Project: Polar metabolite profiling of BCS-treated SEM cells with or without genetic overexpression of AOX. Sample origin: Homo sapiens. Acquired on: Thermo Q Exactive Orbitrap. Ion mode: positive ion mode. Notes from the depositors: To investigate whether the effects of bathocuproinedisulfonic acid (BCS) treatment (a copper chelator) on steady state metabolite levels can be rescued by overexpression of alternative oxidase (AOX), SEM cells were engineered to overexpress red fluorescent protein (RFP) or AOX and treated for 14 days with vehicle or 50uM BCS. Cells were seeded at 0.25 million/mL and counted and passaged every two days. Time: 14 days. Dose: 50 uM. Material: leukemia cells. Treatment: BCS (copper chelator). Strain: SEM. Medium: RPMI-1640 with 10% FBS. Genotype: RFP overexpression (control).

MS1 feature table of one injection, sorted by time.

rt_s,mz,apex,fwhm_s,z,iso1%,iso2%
661,586.973,1.0e5,12,-,-,-
661,567.058,6.6e4,9,-,-,-
661,97.027,5.2e4,18,-,-,-
661,205.154,5.1e4,11,-,-,-
661,313.174,4.0e4,20,-,-,-
663,589.007,3.7e5,14,1,24,13
663,546.998,1.7e5,15,1,22,-
663,551.951,1.5e5,14,-,-,-
663,508.040,9.7e4,14,-,-,-
663,97.028,7.7e4,14,-,-,-
663,911.998,5.6e4,11,-,-,-
665,422.034,4.3e5,14,1,10,-
665,508.032,1.3e5,12,-,-,-
665,545.949,9.8e4,12,-,-,-
665,525.028,5.7e4,12,-,-,-
665,560.921,4.9e4,8,-,-,-
666,348.068,2.8e5,23,-,-,-
666,247.093,5.3e4,49,-,-,-
666,213.185,3.8e4,63,-,-,-
668,382.076,8.7e4,15,-,-,-
668,176.037,6.5e4,11,-,-,-
668,221.138,5.3e4,470,-,-,-
668,195.977,4.6e4,11,-,-,-
668,207.123,4.0e4,14,-,-,-
668,71.085,3.9e4,57,-,-,-
669,222.108,2.1e5,18,-,-,-
669,803.985,1.4e5,11,-,-,-
669,721.987,1.1e5,12,-,-,-
669,134.038,6.1e4,8,-,-,-
671,303.046,4.7e5,20,1,12,-
671,364.063,4.1e5,11,1,14,-
671,152.056,9.5e4,12,-,-,-
671,160.075,9.1e4,56,-,-,-
671,177.042,7.9e4,11,-,-,-
671,538.082,6.3e4,9,-,-,-
671,426.989,4.6e4,18,-,-,-
671,185.092,4.6e4,53,-,-,-
671,137.059,4.0e4,69,-,-,-
671,199.021,3.9e4,8,-,-,-
671,127.075,3.9e4,87,-,-,-
